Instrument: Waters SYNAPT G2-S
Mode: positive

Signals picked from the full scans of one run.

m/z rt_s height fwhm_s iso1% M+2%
502.325 786 1.1e4 26 - -
510.353 790 6.4e5 14 26 -
508.374 790 5.6e5 12 - -
532.335 790 1.3e5 18 - -
548.368 790 1.2e5 14 30 -
530.356 790 8.6e4 18 - -
623.313 790 5.0e4 26 26 -
584.325 790 1.9e4 53 28 -
768.546 790 1.4e4 30 36 -
526.312 790 1.1e4 44 - -
507.326 795 1.5e4 34 - -
848.533 795 1.5e4 21 - -
572.295 795 1.3e4 14 - -
494.322 795 1.2e4 18 - -
311.236 798 5.3e4 18 26 -
558.350 798 2.1e4 18 - -
293.225 798 1.7e4 30 - -
646.450 798 1.7e4 18 - -
624.439 798 1.4e4 18 - -
542.319 798 1.3e4 43 - -
602.425 798 1.3e4 18 - -
758.566 803 2.7e6 65 44 -
184.073 803 6.5e5 16 4 -
786.593 803 8.4e4 155 - -
287.236 803 2.8e4 16 - -
125.000 803 2.2e4 25 - -
756.548 803 1.4e4 51 45 -
514.373 803 1.4e4 16 - -
269.225 803 1.3e4 34 - -
505.861 803 1.1e4 16 - -
482.323 807 1.5e6 18 24 -
464.312 807 5.3e5 26 - -
504.304 807 5.3e5 18 - -
341.304 807 4.3e5 18 20 3
303.231 807 6.3e4 26 - -
834.607 807 4.3e4 13 44 -
790.585 807 3.2e4 18 - -
421.270 807 2.8e4 21 - -
301.215 807 2.6e4 16 - -
526.286 807 2.4e4 18 - -
758.682 807 2.4e4 26 25 -
746.559 807 2.3e4 21 41 -
702.533 807 2.0e4 21 36 -
658.507 807 1.8e4 21 39 -
614.481 807 1.8e4 26 - -
462.265 807 1.3e4 34 - -
436.353 807 1.1e4 12 - -
465.235 807 1.1e4 25 - -
795.537 807 9.3e3 43 - -
524.370 811 8.6e6 16 50 8
506.359 811 5.7e5 16 25 -
104.108 811 1.7e5 13 - -
546.351 816 5.3e6 18 29 5
562.325 816 9.0e5 18 25 9
487.278 816 4.2e5 18 21 4
550.385 816 3.4e5 14 26 6
572.366 816 2.4e5 18 28 -
588.341 816 4.2e4 18 - -
503.252 816 2.5e4 18 - -
510.353 816 2.2e4 18 - -
646.277 816 2.0e4 21 - -
526.429 816 1.3e4 21 - -
550.626 816 1.3e4 25 52 -
547.393 816 1.3e4 21 - -
650.437 820 6.9e4 13 - -
672.418 820 5.3e4 13 34 -
523.355 820 1.9e4 18 - -
812.518 820 1.8e4 18 42 -
834.492 820 1.6e4 26 - -
570.455 820 1.4e4 21 38 -
311.256 820 1.1e4 30 - -
780.548 825 2.1e6 26 44 14
796.522 825 3.6e5 35 41 -
269.226 825 1.4e5 14 - -
808.576 825 1.1e5 30 35 -
721.475 825 6.3e4 26 42 11
518.320 825 4.2e4 26 - -
824.517 825 2.6e4 30 54 -
625.320 825 2.2e4 18 - -
287.236 825 1.8e4 23 - -
799.527 825 1.7e4 56 - -
737.449 825 1.4e4 60 49 27
794.528 825 1.3e4 60 - -
480.379 825 9.9e3 18 - -
841.491 825 9.6e3 46 - -
791.463 825 9.3e3 21 69 -
829.553 829 9.9e4 30 - -
844.540 829 4.6e4 30 50 53
820.538 829 3.3e4 34 - -
664.453 829 3.2e4 30 - -
311.125 829 2.7e4 18 - -
774.502 829 2.5e4 30 40 -
702.465 829 2.1e4 18 35 -
686.434 829 1.5e4 18 - -
680.482 829 1.5e4 16 - -
410.234 829 1.3e4 18 - -
772.544 829 9.5e3 69 36 -
752.519 834 2.8e4 30 46 -
706.498 834 1.5e4 18 - -
535.249 834 1.5e4 25 48 -
778.534 837 3.2e5 43 45 -
812.502 837 4.9e4 12 44 -
313.273 837 2.7e4 18 - -
824.570 837 2.0e4 53 - -
610.181 837 1.5e4 18 59 41
828.477 837 1.1e4 35 - -
728.480 837 1.0e4 18 - -
762.503 841 9.9e4 16 46 14
538.384 841 9.9e4 35 - -
790.522 841 5.1e4 21 45 -
784.485 841 3.5e4 21 54 -
339.288 841 3.2e4 16 - -
510.389 841 2.9e4 35 28 -
621.484 841 2.7e4 16 47 -
748.506 841 1.2e4 21 54 -
836.522 841 9.3e3 25 - -
413.318 846 1.2e5 18 - -
816.537 846 4.9e4 18 48 -
283.262 846 1.0e4 38 - -
603.290 850 1.2e5 51 29 7
361.272 850 4.2e4 56 23 -
621.300 850 1.8e4 55 31 -
678.466 850 1.2e4 23 57 -
684.200 850 9.8e3 25 51 49
800.516 855 3.8e5 18 45 -
832.575 855 2.9e5 51 45 -
810.596 855 1.9e5 56 48 18
560.366 855 1.1e5 18 28 6
822.543 855 1.1e5 52 45 21
546.351 855 1.0e5 18 - -
848.549 855 7.7e4 48 49 -
816.490 855 6.5e4 43 - -
788.519 855 6.0e4 21 45 -
817.489 855 5.6e4 35 - -
665.264 855 4.4e4 30 30 -
659.256 855 3.2e4 51 33 18
532.371 855 3.1e4 13 - -
814.532 855 2.9e4 30 - -
576.340 855 2.3e4 39 55 -
518.320 855 2.3e4 18 - -
685.432 855 2.3e4 18 - -
798.563 855 2.2e4 23 - -
750.502 855 2.1e4 18 39 -
681.238 855 2.0e4 30 33 -
726.464 855 1.9e4 18 - -
643.465 855 1.8e4 21 51 -
700.449 855 1.7e4 18 - -
826.476 855 1.7e4 18 61 -
741.443 855 1.6e4 48 75 -
585.280 855 1.6e4 48 35 -
839.521 855 1.5e4 30 32 -
836.536 855 1.5e4 34 - -
647.499 855 1.5e4 18 - -
311.126 855 1.4e4 13 - -
838.532 855 1.3e4 48 - -
773.505 855 1.2e4 21 - -
501.293 855 1.2e4 13 - -
728.519 855 1.2e4 43 47 -
704.481 855 1.1e4 21 - -
693.479 855 9.2e3 21 - -
826.532 859 2.0e6 18 49 15
804.550 859 1.8e6 34 48 -
842.506 859 4.3e5 25 47 22
784.581 859 3.7e5 108 43 -
643.282 859 1.6e5 46 29 -
776.517 859 1.2e5 18 46 -
754.534 859 1.1e5 69 76 -
767.459 859 7.9e4 18 45 15
792.490 859 2.7e4 26 - -
796.581 859 1.9e4 48 48 -
783.433 859 1.8e4 34 46 16
747.491 859 1.5e4 21 - -
539.384 864 7.2e4 16 - -
800.560 864 5.2e4 21 - -
774.560 864 1.1e4 56 47 -
579.267 867 3.0e4 25 31 -
539.275 867 1.8e4 21 33 -
536.163 867 1.6e4 12 - -
521.264 867 1.1e4 25 30 -
744.475 867 1.0e4 30 - -
793.478 876 2.6e4 39 53 -
766.532 876 1.8e4 46 48 -
259.169 876 1.4e4 14 - -
809.448 876 1.1e4 37 - -
419.233 876 9.6e3 26 - -
475.295 876 9.6e3 26 33 -
830.566 880 1.5e6 30 50 -
738.503 880 4.8e4 18 47 15
760.486 880 1.9e4 18 - -
597.485 880 1.8e4 18 44 -
436.248 880 1.7e4 18 21 -
434.234 885 9.5e4 18 24 -
456.216 885 4.1e4 18 28 -
478.198 885 2.5e4 18 25 -
309.220 885 2.1e4 18 - -
731.412 885 1.5e4 18 - -
494.172 885 1.5e4 18 25 -
619.285 885 1.4e4 23 32 -
788.604 885 1.3e4 125 39 -
472.190 885 1.1e4 21 - -
552.400 889 5.5e4 44 34 7
279.093 889 1.4e4 138 - -
760.581 894 2.5e5 53 42 10
834.596 894 1.5e5 48 56 -
337.273 894 1.8e4 35 23 -
531.267 894 1.6e4 26 27 -
473.265 894 1.3e4 26 23 -
388.250 894 1.1e4 21 - -
412.250 894 1.1e4 21 - -
663.451 897 2.6e6 18 43 9
607.388 897 3.1e5 18 40 8
685.432 897 2.5e5 18 42 9
327.077 897 1.6e5 18 - -
383.139 897 1.4e5 18 22 -
701.406 897 1.3e5 18 43 16
495.264 897 1.2e5 18 30 -
439.201 897 9.1e4 18 26 -
551.326 897 8.8e4 18 34 -
708.508 897 1.2e4 18 - -
782.559 901 2.8e5 51 34 -
798.536 901 7.4e4 48 40 15
739.505 901 4.3e4 12 - -
812.537 901 3.8e4 21 47 82
790.555 901 3.2e4 39 - -
574.382 901 2.6e4 34 - -
724.493 901 2.3e4 16 - -
838.552 901 1.6e4 72 50 -
764.519 906 6.0e4 30 46 -
738.503 906 4.7e4 18 - -
760.484 906 2.1e4 18 50 -
786.501 906 2.0e4 30 54 -
623.500 906 1.8e4 35 49 -
597.484 906 1.7e4 21 - -
802.477 906 9.3e3 25 50 -
840.573 906 9.2e3 34 41 45
578.411 910 3.4e4 18 - -
836.601 910 2.8e4 48 - -
830.504 910 1.4e4 65 - -
791.556 915 2.9e5 18 68 18
769.544 915 1.4e5 14 82 -
840.555 915 2.7e4 35 48 -
177.112 915 1.1e4 18 - -
810.516 915 1.0e4 48 - -
780.503 915 1.0e4 25 25 -
133.086 915 1.0e4 18 - -
806.566 919 1.6e6 25 47 13
828.547 919 3.7e5 30 47 -
747.530 919 3.5e5 14 - -
703.504 919 1.3e5 18 10 4
818.565 919 6.9e4 25 45 -
736.484 919 2.3e4 18 - -
717.505 919 1.9e4 14 - -
467.203 919 1.4e4 18 - -
815.538 919 1.3e4 34 - -
483.176 919 1.2e4 18 - -
788.537 919 1.1e4 39 40 -
844.521 924 2.6e5 34 46 23
849.503 924 4.7e4 37 - -
831.494 924 3.7e4 43 60 -
385.272 924 3.0e4 85 29 -
787.598 924 2.8e4 72 - -
814.545 924 2.4e4 26 - -
848.267 924 1.4e4 21 85 -
740.516 924 1.2e4 21 - -
785.449 924 1.2e4 30 48 -
816.572 924 1.1e4 65 41 -
780.550 928 1.6e6 42 46 -
802.532 928 5.7e5 46 44 -
730.535 928 1.1e5 25 40 12
769.479 928 2.5e4 39 48 -
743.459 928 2.3e4 46 47 16
768.548 928 1.7e4 46 - -
822.557 928 1.2e4 25 - -
756.550 931 5.9e5 21 43 -
818.506 931 4.0e5 25 45 20
643.282 931 1.8e5 16 30 -
595.283 931 1.6e5 16 25 4
621.298 931 1.1e5 16 28 -
623.313 931 7.8e4 16 27 6
645.295 931 5.9e4 16 25 -
537.280 931 5.1e4 21 26 -
617.265 931 4.8e4 16 25 -
659.256 931 4.5e4 12 32 -
555.290 931 3.8e4 21 32 7
752.516 931 3.8e4 26 42 -
665.264 931 3.8e4 16 30 -
768.490 931 3.2e4 21 - -
611.254 931 3.0e4 25 28 -
633.238 931 2.5e4 12 - -
661.268 931 2.1e4 25 - -
681.238 931 1.9e4 21 - -
759.432 931 1.8e4 25 45 21
639.284 931 1.7e4 25 - -
667.279 931 1.3e4 16 - -
619.281 931 1.3e4 16 - -
363.287 931 1.2e4 26 22 -
463.219 931 1.0e4 16 - -
778.532 936 2.2e5 21 43 -
794.506 936 1.7e5 21 42 23
603.290 936 1.5e5 21 29 15
313.273 936 1.4e5 21 19 2
341.304 936 9.0e4 17 21 3
339.288 936 7.0e4 17 21 -
361.272 936 4.8e4 21 23 -
565.310 936 4.1e4 21 28 -
583.321 936 4.0e4 21 28 -
563.295 936 3.1e4 17 25 -
581.305 936 2.9e4 17 31 -
269.225 936 1.8e4 21 23 -
585.279 936 1.8e4 21 35 -
836.536 936 1.7e4 26 49 -
520.262 936 1.5e4 17 - -
808.505 936 1.2e4 17 39 -
449.264 936 1.0e4 17 - -
393.238 936 9.4e3 21 - -
498.280 940 1.9e4 17 26 -
480.270 940 1.5e4 17 - -
548.293 940 1.4e4 17 - -
570.279 940 1.2e4 17 - -
526.311 945 1.9e4 22 - -
808.794 957 2.4e4 21 - -
808.842 957 2.2e4 21 - -
808.895 957 1.9e4 21 - -
814.404 957 1.7e4 17 - -
808.641 957 1.4e4 16 - -
814.338 957 1.4e4 17 - -
814.539 957 1.3e4 17 - -
814.271 957 1.3e4 17 - -
770.328 957 1.3e4 16 - -
808.986 957 1.2e4 21 - -
770.371 957 1.1e4 12 - -
808.743 961 2.8e4 16 - -
808.944 961 2.2e4 16 - -
808.687 961 1.7e4 26 - -
113.964 961 1.6e4 21 - -
770.234 961 1.0e4 12 - -
